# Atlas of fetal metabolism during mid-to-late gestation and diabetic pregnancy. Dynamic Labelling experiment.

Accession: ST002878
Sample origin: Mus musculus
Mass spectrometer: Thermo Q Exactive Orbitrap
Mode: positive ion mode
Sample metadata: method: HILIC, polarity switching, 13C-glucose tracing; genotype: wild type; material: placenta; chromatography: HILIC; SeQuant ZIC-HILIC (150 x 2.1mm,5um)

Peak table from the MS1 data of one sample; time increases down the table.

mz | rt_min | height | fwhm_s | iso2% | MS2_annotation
79.022 | 0.24 | 1.2e5 | 27 | - |
79.022 | 0.81 | 1.2e5 | 24 | - |
504.322 | 1.55 | 3.8e5 | 10 | - |
836.540 | 1.55 | 2.0e5 | 13 | - |
487.295 | 1.55 | 1.2e5 | 10 | - |
234.076 | 1.60 | 6.2e5 | 19 | - |
904.587 | 1.60 | 1.5e5 | 13 | - |
627.532 | 1.60 | 1.0e5 | 13 | - |
812.541 | 1.60 | 9.3e4 | 13 | - |
95.086 | 1.70 | 1.1e5 | 33 | - | C7H11+
310.309 | 1.75 | 2.2e6 | 12 | - |
109.101 | 1.75 | 8.8e5 | 24 | - |
312.324 | 1.75 | 6.0e5 | 12 | - |
780.550 | 1.75 | 3.8e5 | 18 | - |
71.085 | 1.75 | 3.5e5 | 9 | - |
111.080 | 1.75 | 2.5e5 | 15 | - |
834.597 | 1.75 | 2.1e5 | 21 | - |
338.340 | 1.75 | 1.9e5 | 15 | - |
170.117 | 1.75 | 1.8e5 | 15 | - |
804.549 | 1.75 | 1.7e5 | 24 | - |
153.091 | 1.75 | 1.4e5 | 18 | - |
135.080 | 1.75 | 1.3e5 | 27 | - |
189.163 | 1.75 | 1.3e5 | 12 | - |
188.127 | 1.75 | 1.3e5 | 12 | - |
111.117 | 1.75 | 1.3e5 | 21 | - |
700.570 | 1.75 | 1.1e5 | 15 | - |
831.569 | 1.75 | 1.0e5 | 15 | - |
282.278 | 1.80 | 4.5e8 | 12 | 2 |
280.263 | 1.80 | 7.6e7 | 12 | 5 |
563.549 | 1.80 | 6.9e7 | 12 | 8 |
256.263 | 1.80 | 3.4e7 | 12 | 1 |
284.294 | 1.80 | 1.6e7 | 12 | 2 |
561.533 | 1.80 | 1.5e7 | 12 | - |
265.252 | 1.80 | 1.2e7 | 12 | - | C18H33O+
263.236 | 1.80 | 1.1e7 | 12 | - |
537.533 | 1.80 | 1.1e7 | 12 | 6 | C34H69N2O2+
247.241 | 1.80 | 3.9e6 | 12 | - | C18H31+
278.247 | 1.80 | 3.6e6 | 12 | 15 |
296.257 | 1.80 | 3.5e6 | 12 | - | C18H34NO2+
245.226 | 1.80 | 2.8e6 | 12 | - |
304.260 | 1.80 | 2.7e6 | 15 | - |
387.179 | 1.80 | 1.9e6 | 12 | - |
298.273 | 1.80 | 1.9e6 | 12 | - |
320.255 | 1.80 | 1.7e6 | 12 | - |
782.566 | 1.80 | 1.7e6 | 18 | - |
302.244 | 1.80 | 1.6e6 | 12 | - |
758.566 | 1.80 | 1.5e6 | 15 | - | PC 34:2, C42H80NO8P [M+H]+
198.185 | 1.80 | 1.3e6 | 12 | - |
318.239 | 1.80 | 1.2e6 | 12 | - |
559.518 | 1.80 | 1.1e6 | 12 | - |
184.169 | 1.80 | 1.1e6 | 12 | - |
212.200 | 1.80 | 1.0e6 | 12 | - |
535.518 | 1.80 | 9.7e5 | 12 | - |
226.216 | 1.80 | 9.7e5 | 12 | - |
170.153 | 1.80 | 9.7e5 | 12 | - |
142.122 | 1.80 | 9.2e5 | 12 | - |
70.569 | 1.80 | 8.9e5 | 12 | - |
810.597 | 1.80 | 8.6e5 | 18 | 19 | PC 38:4, C46H84NO8P [M+H]+
156.138 | 1.80 | 8.3e5 | 12 | - |
760.582 | 1.80 | 8.2e5 | 18 | 14 |
806.566 | 1.80 | 7.4e5 | 18 | - |
294.241 | 1.80 | 6.7e5 | 12 | - |
786.598 | 1.80 | 6.7e5 | 18 | 21 |
240.231 | 1.80 | 6.6e5 | 12 | - |
149.132 | 1.80 | 6.4e5 | 12 | - |
297.289 | 1.80 | 6.2e5 | 12 | - |
118.065 | 1.80 | 5.9e5 | 12 | - |
135.116 | 1.80 | 5.9e5 | 12 | - |
283.298 | 1.80 | 5.4e5 | 12 | - |
808.581 | 1.80 | 5.3e5 | 18 | - |
163.147 | 1.80 | 5.2e5 | 12 | - |
732.551 | 1.80 | 5.1e5 | 15 | - |
438.296 | 1.80 | 5.1e5 | 9 | - |
734.567 | 1.80 | 5.0e5 | 18 | - |
482.322 | 1.80 | 4.9e5 | 12 | - |
226.179 | 1.80 | 4.8e5 | 12 | - |
261.221 | 1.80 | 4.7e5 | 12 | - |
404.205 | 1.80 | 4.2e5 | 9 | - |
83.085 | 1.80 | 3.9e5 | 12 | - |
121.101 | 1.80 | 3.9e5 | 12 | - |
165.163 | 1.80 | 3.7e5 | 12 | - |
128.107 | 1.80 | 3.6e5 | 12 | - |
177.163 | 1.80 | 3.6e5 | 12 | - |
105.070 | 1.80 | 3.5e5 | 12 | - |
210.185 | 1.80 | 3.4e5 | 12 | - |
196.169 | 1.80 | 3.2e5 | 12 | - |
72.044 | 1.80 | 3.1e5 | 12 | - |
179.179 | 1.80 | 3.1e5 | 12 | - |
95.086 | 1.80 | 2.9e5 | 9 | - |
123.117 | 1.80 | 2.8e5 | 15 | - |
224.200 | 1.80 | 2.7e5 | 12 | - |
181.158 | 1.80 | 2.7e5 | 12 | - |
254.247 | 1.80 | 2.6e5 | 12 | - |
191.179 | 1.80 | 2.6e5 | 12 | - |
139.111 | 1.80 | 2.6e5 | 12 | - |
279.231 | 1.80 | 2.5e5 | 12 | - |
167.143 | 1.80 | 2.5e5 | 12 | - |
161.132 | 1.80 | 2.4e5 | 12 | - |
182.153 | 1.80 | 2.3e5 | 12 | - |
526.291 | 1.80 | 2.2e5 | 12 | - |
175.148 | 1.80 | 2.1e5 | 12 | - |
151.148 | 1.80 | 2.1e5 | 12 | - |
756.550 | 1.80 | 2.1e5 | 15 | - |
107.086 | 1.80 | 2.1e5 | 12 | - |
137.132 | 1.80 | 2.1e5 | 12 | - |
97.100 | 1.80 | 2.0e5 | 12 | - |
238.216 | 1.80 | 1.9e5 | 12 | - |
147.116 | 1.80 | 1.9e5 | 12 | - |
292.226 | 1.80 | 1.9e5 | 18 | - |
70.065 | 1.80 | 1.8e5 | 12 | - |
133.101 | 1.80 | 1.8e5 | 15 | - |
70.820 | 1.80 | 1.8e5 | 12 | - |
193.158 | 1.80 | 1.8e5 | 15 | - |
325.320 | 1.80 | 1.8e5 | 12 | - |
832.579 | 1.80 | 1.7e5 | 21 | - |
153.127 | 1.80 | 1.7e5 | 12 | - |
276.231 | 1.80 | 1.6e5 | 18 | - |
179.142 | 1.80 | 1.6e5 | 12 | - |
100.076 | 1.80 | 1.6e5 | 15 | - |
165.127 | 1.80 | 1.6e5 | 12 | - |
363.215 | 1.80 | 1.5e5 | 18 | - |
125.096 | 1.80 | 1.5e5 | 15 | - |
768.551 | 1.80 | 1.4e5 | 18 | - |
119.085 | 1.80 | 1.4e5 | 15 | - |
86.059 | 1.80 | 1.3e5 | 12 | - |
244.190 | 1.80 | 1.2e5 | 9 | - |
830.563 | 1.80 | 1.2e5 | 18 | - |
81.069 | 1.80 | 1.2e5 | 12 | - |
706.535 | 1.80 | 1.1e5 | 18 | - |
766.571 | 1.80 | 1.1e5 | 15 | - |
270.279 | 1.80 | 9.6e4 | 12 | - |
228.231 | 1.85 | 3.3e6 | 12 | - |
200.200 | 1.85 | 2.5e6 | 9 | - |
703.572 | 1.85 | 2.3e6 | 15 | 10 |
283.117 | 1.85 | 8.5e5 | 12 | - |
228.195 | 1.85 | 7.8e5 | 12 | - |
701.556 | 1.85 | 7.3e5 | 12 | - |
472.340 | 1.85 | 6.1e5 | 9 | - |
288.289 | 1.85 | 5.5e5 | 11 | - |
401.158 | 1.85 | 3.9e5 | 9 | - |
452.373 | 1.85 | 3.4e5 | 11 | - |
454.291 | 1.85 | 3.1e5 | 12 | - |
158.154 | 1.85 | 2.1e5 | 15 | - |
243.182 | 1.85 | 2.1e5 | 12 | - |
119.049 | 1.85 | 2.0e5 | 18 | - |
163.132 | 1.85 | 1.1e5 | 15 | - |
88.076 | 1.85 | 1.0e5 | 127 | - |
400.341 | 1.90 | 1.7e7 | 9 | 4 | C23H46NO4+
524.369 | 1.90 | 1.1e7 | 11 | 5 | LPC 18:0, C26H54NO7P [M+H]+
426.356 | 1.90 | 9.6e6 | 11 | - | C25H48NO4+
424.341 | 1.90 | 7.1e6 | 11 | - |
448.341 | 1.90 | 4.4e6 | 11 | - | C25H47NNaO4+
428.372 | 1.90 | 4.1e6 | 11 | - |
544.338 | 1.90 | 1.7e6 | 9 | - |
522.354 | 1.90 | 1.6e6 | 9 | - |
546.351 | 1.90 | 1.6e6 | 9 | - |
450.357 | 1.90 | 1.3e6 | 11 | - |
422.325 | 1.90 | 8.1e5 | 9 | - |
315.133 | 1.90 | 2.2e5 | 15 | - |
725.554 | 1.90 | 1.6e5 | 12 | - |
89.060 | 1.90 | 1.1e5 | 15 | - |
123.080 | 1.90 | 1.1e5 | 21 | - |
496.338 | 1.95 | 1.9e7 | 12 | - | LPC 16:0, C24H50NO7P [M+H]+
372.310 | 1.95 | 1.3e7 | 9 | - |
398.325 | 1.95 | 5.3e6 | 12 | - |
518.320 | 1.95 | 2.5e6 | 12 | - |
396.310 | 1.95 | 2.5e6 | 12 | - |
520.338 | 1.95 | 1.8e6 | 12 | - |
172.133 | 1.95 | 1.0e6 | 12 | - |
442.351 | 1.95 | 9.6e5 | 9 | - |
104.107 | 1.95 | 6.8e5 | 12 | - | C5H14NO+
444.367 | 1.95 | 6.6e5 | 9 | - |
155.106 | 1.95 | 4.5e5 | 12 | - |
173.117 | 1.95 | 1.7e5 | 18 | - |
85.025 | 1.95 | 1.5e5 | 12 | - |
184.073 | 1.95 | 1.4e5 | 18 | - |
198.148 | 1.95 | 1.0e5 | 9 | - |
370.294 | 1.99 | 6.7e6 | 9 | - |
368.278 | 1.99 | 2.4e6 | 12 | - |
440.336 | 1.99 | 8.4e5 | 9 | - |
342.263 | 1.99 | 7.2e5 | 9 | - |
158.117 | 1.99 | 4.3e5 | 12 | - |
204.123 | 1.99 | 3.0e5 | 9 | - | C9H18NO4+
347.220 | 1.99 | 2.1e5 | 12 | - |
166.086 | 1.99 | 1.8e5 | 9 | - |
239.138 | 1.99 | 1.3e5 | 43 | - |
172.096 | 1.99 | 1.1e5 | 13 | - |
186.112 | 1.99 | 9.2e4 | 15 | - |
170.117 | 2.05 | 2.4e6 | 10 | - |
192.159 | 2.05 | 2.1e6 | 10 | - |
142.122 | 2.05 | 6.8e5 | 13 | - |
190.049 | 2.05 | 6.5e5 | 13 | - |
184.133 | 2.05 | 4.6e5 | 13 | - |
188.128 | 2.05 | 3.9e5 | 13 | - |
144.102 | 2.05 | 3.2e5 | 13 | - |
125.096 | 2.05 | 2.4e5 | 13 | - |
153.091 | 2.05 | 2.3e5 | 13 | - |
190.107 | 2.05 | 2.2e5 | 13 | - |
203.138 | 2.05 | 2.2e5 | 9 | - |
152.070 | 2.05 | 2.0e5 | 15 | - |
